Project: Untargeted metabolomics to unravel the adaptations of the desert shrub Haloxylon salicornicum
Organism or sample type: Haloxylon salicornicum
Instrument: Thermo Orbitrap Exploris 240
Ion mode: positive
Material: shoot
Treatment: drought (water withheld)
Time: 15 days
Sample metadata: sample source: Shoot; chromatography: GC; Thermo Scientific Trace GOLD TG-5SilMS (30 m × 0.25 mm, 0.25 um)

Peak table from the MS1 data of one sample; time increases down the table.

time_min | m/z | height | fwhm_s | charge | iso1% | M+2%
11.10 | 129.036 | 1.2e7 | 4 | - | - | -
11.20 | 149.045 | 6.2e7 | 2 | - | - | -
11.20 | 217.107 | 2.8e7 | 1 | 1 | 15 | 6
11.20 | 117.037 | 1.3e7 | 2 | 1 | 4 | 4
11.20 | 147.066 | 1.3e7 | 1 | - | - | -
11.21 | 84.044 | 1.5e7 | 1 | - | - | -
11.23 | 41.039 | 1.6e7 | 0 | - | - | -
11.23 | 43.054 | 3.0e7 | 0 | 1 | 0 | -
11.23 | 41.039 | 2.6e7 | 0 | - | - | -
11.23 | 43.054 | 6.9e7 | 1 | - | - | -
11.24 | 56.062 | 1.8e7 | 1 | - | - | -
11.24 | 39.023 | 1.2e7 | 1 | - | - | -
11.24 | 41.039 | 5.1e7 | 0 | 1 | 3 | 1
11.24 | 69.070 | 2.8e7 | 1 | 1 | 5 | -
11.24 | 70.078 | 1.8e7 | 1 | 1 | 8 | -
11.24 | 55.054 | 4.6e7 | 1 | 1 | 4 | -
11.24 | 85.101 | 3.7e7 | 1 | 1 | 7 | -
11.24 | 56.062 | 2.2e7 | 1 | 1 | 4 | -
11.24 | 83.085 | 1.4e7 | 1 | 1 | 6 | -
11.24 | 67.054 | 1.3e7 | 1 | - | - | -
11.24 | 97.101 | 1.1e7 | 1 | 1 | 9 | -
11.25 | 39.023 | 1.2e7 | 1 | - | - | -
11.26 | 45.016 | 1.2e7 | 0 | 1 | 1 | -
11.26 | 61.010 | 9.5e6 | 1 | - | - | -
11.26 | 132.084 | 1.7e7 | 1 | - | - | -
11.26 | 74.046 | 9.8e6 | 1 | 1 | 7 | -
11.26 | 100.058 | 1.7e7 | 1 | 1 | 4 | 4
11.26 | 171.071 | 1.4e7 | 1 | 1 | 7 | -
11.26 | 174.094 | 1.3e7 | 1 | 1 | 7 | 4
11.26 | 116.053 | 5.7e7 | 1 | - | - | -
11.26 | 144.047 | 2.6e7 | 1 | 1 | 4 | 4
11.26 | 186.058 | 1.8e7 | 1 | 1 | 9 | -
11.26 | 158.063 | 1.3e7 | 1 | 1 | 5 | 5
11.26 | 261.121 | 1.1e7 | 1 | 1 | 19 | 6
11.27 | 61.010 | 9.9e6 | 0 | - | - | -
11.27 | 61.011 | 9.3e6 | 1 | - | - | -
11.27 | 83.031 | 1.3e7 | 1 | 1 | 4 | -
11.27 | 171.011 | 2.1e7 | 1 | 1 | 6 | 3
11.27 | 215.037 | 1.7e7 | 1 | 1 | 12 | 3
11.27 | 197.026 | 1.2e7 | 1 | 1 | 11 | 3
